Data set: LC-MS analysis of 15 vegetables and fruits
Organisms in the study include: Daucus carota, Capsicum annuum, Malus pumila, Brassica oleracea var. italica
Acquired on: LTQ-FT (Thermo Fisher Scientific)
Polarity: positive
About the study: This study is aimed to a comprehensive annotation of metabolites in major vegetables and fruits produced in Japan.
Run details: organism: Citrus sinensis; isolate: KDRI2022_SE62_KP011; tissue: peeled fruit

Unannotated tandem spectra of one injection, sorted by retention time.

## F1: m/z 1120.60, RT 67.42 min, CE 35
#Mass  I(rel)
779.11  81
787.46  68
890.13  38
989.90  100

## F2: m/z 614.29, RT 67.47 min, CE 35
#Mass  I(rel)
191.83  15
196.03  20
221.12  17
232.20  21
292.19  16
296.05  36
310.13  14
313.96  35
346.75  32
367.42  18
378.31  69
409.60  17
411.34  13
415.16  13
434.59  25
452.25  13
456.28  19
491.94  13
493.57  16
509.30  16
523.78  86
525.67  14
542.55  13
543.26  30
551.44  28
552.46  34
555.47  19
560.50  51
569.32  22
570.19  38
578.86  28
582.46  16
596.21  100
597.15  48
598.25  17
604.69  65

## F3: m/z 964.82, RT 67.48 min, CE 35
#Mass  I(rel)
280.29  13
465.45  43
467.46  15
503.34  14
654.46  15
660.88  32
700.57  84
735.21  51
824.63  24
860.19  90
905.47  43
911.84  100
946.49  19

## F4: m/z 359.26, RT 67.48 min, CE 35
#Mass  I(rel)
122.94  7
154.95  4
251.27  8
274.83  4
281.02  6
285.16  4
298.60  3
313.25  8
315.23  4
317.59  8
323.27  18
327.07  3
329.20  6
331.12  5
341.20  100
349.58  4

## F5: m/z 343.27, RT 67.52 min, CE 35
#Mass  I(rel)
307.24  3
325.23  100

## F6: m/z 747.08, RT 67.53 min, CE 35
#Mass  I(rel)
208.64  24
312.03  29
330.65  17
336.20  23
383.18  42
385.38  20
413.52  17
441.31  25
462.49  22
477.33  33
505.95  17
535.33  17
579.51  35
584.67  15
601.06  29
615.40  32
625.62  29
629.55  37
642.94  20
647.67  24
651.04  18
669.73  20
670.38  38
684.65  29
686.45  22
689.65  19
700.43  16
702.66  29
703.52  34
711.41  26
714.23  73
716.14  21
728.86  100
729.55  31
733.36  48
734.79  30

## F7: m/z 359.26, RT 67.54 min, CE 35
#Mass  I(rel)
122.94  3
137.02  4
196.94  4
211.01  4
251.10  5
253.26  5
269.18  4
271.16  7
285.03  7
299.19  4
310.35  4
313.15  10
315.11  4
316.08  7
323.23  17
329.32  3
331.22  4
341.15  100
344.09  7

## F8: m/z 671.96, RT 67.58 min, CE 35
#Mass  I(rel)
227.00  6
235.26  8
298.27  16
319.29  17
328.98  5
351.13  18
353.18  15
353.83  15
379.49  7
381.32  9
411.14  7
421.24  9
423.49  10
439.15  8
452.04  6
474.56  6
481.27  9
491.12  26
495.48  12
496.63  10
499.51  22
536.84  6
551.29  10
553.16  11
581.71  7
583.37  8
593.66  11
625.88  8
626.50  10
633.65  8
635.48  13
637.31  7
639.39  18
653.41  100
655.26  6
662.99  6

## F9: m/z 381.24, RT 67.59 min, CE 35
#Mass  I(rel)
219.18  8
237.08  4
293.22  5
319.21  6
323.20  3
337.23  3
363.28  100

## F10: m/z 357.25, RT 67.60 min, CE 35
#Mass  I(rel)
283.20  3
315.88  4
321.33  9
339.24  100
341.85  3

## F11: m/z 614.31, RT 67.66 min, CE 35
#Mass  I(rel)
216.39  11
258.37  24
259.36  8
266.98  12
267.98  15
274.04  10
295.15  18
306.28  13
311.23  27
323.20  10
331.05  10
336.08  9
339.37  16
349.36  16
354.92  15
384.23  18
395.50  8
398.11  27
422.21  13
452.22  11
453.44  9
463.09  18
483.95  28
488.27  12
493.14  22
494.37  77
498.51  12
503.10  9
510.05  14
554.87  11
565.31  13
568.07  39
578.07  59
585.90  9
596.37  100
597.12  26

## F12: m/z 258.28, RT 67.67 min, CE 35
#Mass  I(rel)
230.16  4
240.18  100
